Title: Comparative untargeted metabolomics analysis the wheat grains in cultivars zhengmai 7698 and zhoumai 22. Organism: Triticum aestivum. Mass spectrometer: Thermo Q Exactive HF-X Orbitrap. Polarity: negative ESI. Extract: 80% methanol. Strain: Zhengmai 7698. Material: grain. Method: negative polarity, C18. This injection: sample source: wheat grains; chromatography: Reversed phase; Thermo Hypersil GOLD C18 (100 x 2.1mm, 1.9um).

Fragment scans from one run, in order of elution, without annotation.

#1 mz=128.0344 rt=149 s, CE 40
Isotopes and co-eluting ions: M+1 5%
# vs, 70-100%
62.4106
# s, 30-70%
50.0494	52.2505	56.1105	92.6460	93.0955

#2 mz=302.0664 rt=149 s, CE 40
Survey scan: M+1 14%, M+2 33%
# vs, 70-100%
217.0464
# m, 10-30%
106.1034	181.8980	190.8946

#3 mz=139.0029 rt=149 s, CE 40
# vs, 70-100%
61.9949	62.3495	76.5278	87.0773

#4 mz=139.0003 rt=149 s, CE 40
# vs, 70-100%
62.4110
# s, 30-70%
77.0944	99.7500

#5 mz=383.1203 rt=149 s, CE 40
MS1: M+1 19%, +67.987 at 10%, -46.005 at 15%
# vs, 70-100%
383.1198
# s, 30-70%
134.0472	214.8293
# m, 10-30%
55.8946	59.0132	101.0237	113.0238	151.0676	214.8758	234.2262	272.9878	300.9754

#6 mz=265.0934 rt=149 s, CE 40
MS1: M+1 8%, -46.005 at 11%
# vs, 70-100%
265.0942
# s, 30-70%
59.0131	89.0242	152.8952
# m, 10-30%
85.0285	101.0237	113.0244	119.0351	139.0014	196.9420	196.9603

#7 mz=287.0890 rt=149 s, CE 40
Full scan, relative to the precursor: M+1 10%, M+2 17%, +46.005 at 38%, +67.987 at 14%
# vs, 70-100%
220.4695
# s, 30-70%
62.3592	220.4958	241.0837
# m, 10-30%
61.8257	192.7948	219.1804

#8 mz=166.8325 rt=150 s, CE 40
# vs, 70-100%
166.8326
# s, 30-70%
138.9285	152.0108
# m, 10-30%
98.9558	108.0216
# w, 0-10%
89.0668	90.8664	110.9343	123.0083	123.0451	139.0403

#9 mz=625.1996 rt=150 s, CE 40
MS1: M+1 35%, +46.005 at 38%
# vs, 70-100%
216.1062
# m, 10-30%
66.9989	97.1067	125.0241	148.1890	301.0091

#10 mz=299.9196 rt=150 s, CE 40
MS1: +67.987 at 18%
# vs, 70-100%
220.1436
# s, 30-70%
231.9332
# m, 10-30%
84.1154

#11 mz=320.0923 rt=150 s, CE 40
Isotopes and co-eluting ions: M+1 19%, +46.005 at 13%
# vs, 70-100%
217.8980
# s, 30-70%
128.0355	157.0625
# m, 10-30%
97.0203	179.0472	286.1074	300.9919

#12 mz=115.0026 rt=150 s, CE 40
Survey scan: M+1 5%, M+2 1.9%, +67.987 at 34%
# vs, 70-100%
53.5129	61.7665	74.9400	76.1813	91.7190

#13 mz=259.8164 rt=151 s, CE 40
# vs, 70-100%
221.8422
# s, 30-70%
119.0500	130.0872	180.0680	223.8420
# m, 10-30%
192.0916

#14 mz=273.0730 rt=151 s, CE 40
# vs, 70-100%
136.9847
# s, 30-70%
204.9727
# m, 10-30%
160.9108
# w, 0-10%
75.0983	204.9033

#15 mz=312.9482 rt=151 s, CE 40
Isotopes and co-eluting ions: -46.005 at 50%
# vs, 70-100%
198.9577
# s, 30-70%
158.9390	219.8132	219.8377	300.9930
# m, 10-30%
110.8788	134.0466	145.1817	178.0476	273.1279

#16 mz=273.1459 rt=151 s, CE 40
# vs, 70-100%
136.9847
# s, 30-70%
204.9727
# m, 10-30%
227.0693
# w, 0-10%
71.0132	160.9118	188.0983

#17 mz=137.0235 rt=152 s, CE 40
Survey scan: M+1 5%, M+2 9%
# vs, 70-100%
62.3815	75.1392	75.5308

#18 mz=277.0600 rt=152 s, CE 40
# vs, 70-100%
115.0036	139.0017
# s, 30-70%
71.0131

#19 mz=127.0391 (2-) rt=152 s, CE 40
# vs, 70-100%
215.9201
# s, 30-70%
215.9468
# m, 10-30%
54.1433	56.3640	62.3951	109.5097	159.0074	166.7908	193.9322	250.4308

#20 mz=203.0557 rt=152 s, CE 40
# vs, 70-100%
192.9313
# s, 30-70%
75.0046	139.0017	156.9560	158.9753	158.9883	174.9195	182.9904
# m, 10-30%
57.8958	92.0187	92.0718	116.9955	129.0048

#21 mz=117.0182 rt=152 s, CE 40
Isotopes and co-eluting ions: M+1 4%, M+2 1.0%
# vs, 70-100%
66.0491	69.0182	105.8800

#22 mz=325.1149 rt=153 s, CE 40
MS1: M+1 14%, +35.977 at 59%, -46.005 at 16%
# vs, 70-100%
181.0726	301.0086	325.1170
# s, 30-70%
56.9425	59.0130	89.0238	185.1635	300.9720

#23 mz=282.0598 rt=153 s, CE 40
# vs, 70-100%
150.0415
# m, 10-30%
117.0192	133.0163
# w, 0-10%
114.0094

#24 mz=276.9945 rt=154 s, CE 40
# vs, 70-100%
115.0036	139.0020	276.9965
# s, 30-70%
71.0131	101.0631	147.9165	178.1749	225.1987	240.2677

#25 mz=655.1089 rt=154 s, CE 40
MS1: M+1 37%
# vs, 70-100%
301.0046
# s, 30-70%
114.0769	158.8776	160.0058	175.9405	398.3527

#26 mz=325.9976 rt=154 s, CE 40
# vs, 70-100%
117.0190	279.8596	279.9955	300.9828
# s, 30-70%
59.9022	298.0073

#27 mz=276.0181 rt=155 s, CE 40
# vs, 70-100%
186.0220	215.7851
# s, 30-70%
160.8427	215.8108	248.0257
# m, 10-30%
164.0334	173.8646	181.8995	193.2253	231.1447	232.9934

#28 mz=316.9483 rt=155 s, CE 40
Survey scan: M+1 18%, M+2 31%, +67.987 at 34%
# vs, 70-100%
217.1915
# s, 30-70%
112.9848	217.2169
# m, 10-30%
70.0702	99.0643	116.9300	141.0171	192.1705	200.7668	227.0343	300.9794

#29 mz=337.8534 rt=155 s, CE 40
# vs, 70-100%
221.8426
# s, 30-70%
301.0027
# m, 10-30%
55.9325	71.9300	92.1235	169.9453	176.8944	198.2310	210.2587	289.8262	313.3024

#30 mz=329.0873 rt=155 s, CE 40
# vs, 70-100%
215.9201	215.9473
# s, 30-70%
301.0063
# m, 10-30%
61.9879	111.0088	126.9483	198.9383

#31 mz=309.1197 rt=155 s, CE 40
# vs, 70-100%
309.1158
# s, 30-70%
59.0131	146.0833
# m, 10-30%
215.8863	215.9396	300.9785

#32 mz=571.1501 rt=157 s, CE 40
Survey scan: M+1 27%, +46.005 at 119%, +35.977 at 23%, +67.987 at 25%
# vs, 70-100%
87.0327	101.0234	152.8217	165.9537	284.6987	300.9550

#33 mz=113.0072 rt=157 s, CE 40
# vs, 70-100%
62.3822	73.7039	80.1584	106.2194

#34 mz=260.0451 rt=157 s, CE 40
# vs, 70-100%
221.8426
# s, 30-70%
119.0507	180.0658	223.8394
# m, 10-30%
93.0340	130.0875	191.9303	199.0088	216.9816	260.0488
# w, 0-10%
79.9566	127.9706	187.2173	191.2254	216.9382	218.8397

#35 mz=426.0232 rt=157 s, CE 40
# vs, 70-100%
78.9584	220.1503
# s, 30-70%
134.0470	158.9253	426.0279
# m, 10-30%
120.0214	121.9025	341.9058	345.9213

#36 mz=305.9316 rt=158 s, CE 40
# vs, 70-100%
214.7692	214.7957
# s, 30-70%
143.0473
# m, 10-30%
50.0223	98.0007	99.9291	128.0354	140.9875	159.0398	272.0901	276.2682	300.9696	301.0068

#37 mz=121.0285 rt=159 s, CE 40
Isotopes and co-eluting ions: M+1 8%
# vs, 70-100%
121.0284
# w, 0-10%
51.2953	62.0284	64.1850	65.7762	76.2402	101.8072

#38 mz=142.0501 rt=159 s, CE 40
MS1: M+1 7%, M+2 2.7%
# vs, 70-100%
52.3987	62.3581	91.7467	98.0121

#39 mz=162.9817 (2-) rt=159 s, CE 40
# vs, 70-100%
118.9915
# s, 30-70%
119.0492	215.4000
# m, 10-30%
93.0345	215.4260	300.9796

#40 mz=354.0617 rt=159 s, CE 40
# vs, 70-100%
215.2592
# s, 30-70%
301.0037
# m, 10-30%
80.9645	250.7623

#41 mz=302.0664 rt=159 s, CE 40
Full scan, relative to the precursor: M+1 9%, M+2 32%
# vs, 70-100%
217.0479
# m, 10-30%
62.3826	70.6150	73.1231	79.7900	91.6894

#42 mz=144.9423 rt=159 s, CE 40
# vs, 70-100%
51.9775	52.5183	79.7780	112.4385

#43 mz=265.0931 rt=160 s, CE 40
# vs, 70-100%
265.0968
# s, 30-70%
59.0130	71.0133	85.0290	89.0238	119.0353	139.0021	152.8947
# m, 10-30%
112.9861	145.8180

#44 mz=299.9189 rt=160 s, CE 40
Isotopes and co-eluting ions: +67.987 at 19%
# vs, 70-100%
217.2473
# m, 10-30%
54.9330	65.0985	74.0787	110.8465	135.8442	217.2732	231.9341

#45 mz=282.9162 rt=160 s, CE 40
# vs, 70-100%
126.9485	150.0429	236.9682
# s, 30-70%
71.0132	117.0190	151.0265	214.9300	268.0412

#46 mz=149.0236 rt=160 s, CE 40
# vs, 70-100%
62.3952	71.0171	95.9074	126.6364
# s, 30-70%
66.7066

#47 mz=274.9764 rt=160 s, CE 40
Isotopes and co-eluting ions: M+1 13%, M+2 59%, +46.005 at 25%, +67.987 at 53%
# vs, 70-100%
139.0004	206.9886
# s, 30-70%
62.4689
# m, 10-30%
58.8752	64.4631	66.3704	76.7031	104.1679	113.2756

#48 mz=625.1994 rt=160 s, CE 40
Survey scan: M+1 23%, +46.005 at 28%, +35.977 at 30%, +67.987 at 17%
# vs, 70-100%
221.6121	221.6355	300.9881
# s, 30-70%
50.2513	68.2633	160.7767	225.8682	328.4651	408.1634

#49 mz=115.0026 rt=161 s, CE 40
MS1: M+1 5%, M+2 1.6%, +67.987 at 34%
# vs, 70-100%
50.4871	53.1732	55.3400	62.3628

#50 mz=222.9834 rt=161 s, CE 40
# vs, 70-100%
135.0112
# s, 30-70%
91.0212	215.0948
# m, 10-30%
92.9947	139.0017	158.9870
# w, 0-10%
68.9949	72.9924	87.0082	87.0266	89.0061	114.9509	129.0199	136.9856	149.1193	154.9966	159.8288	163.8992	176.9145	194.9255	194.9639	205.0188	208.0389	215.1210	222.9853

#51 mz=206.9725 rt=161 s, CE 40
# vs, 70-100%
139.0004	162.9824
# s, 30-70%
118.9921	206.9744
# m, 10-30%
75.0020	161.0448	162.9249
# w, 0-10%
73.0289	85.0292	92.9950	122.8941	162.9592	192.0438
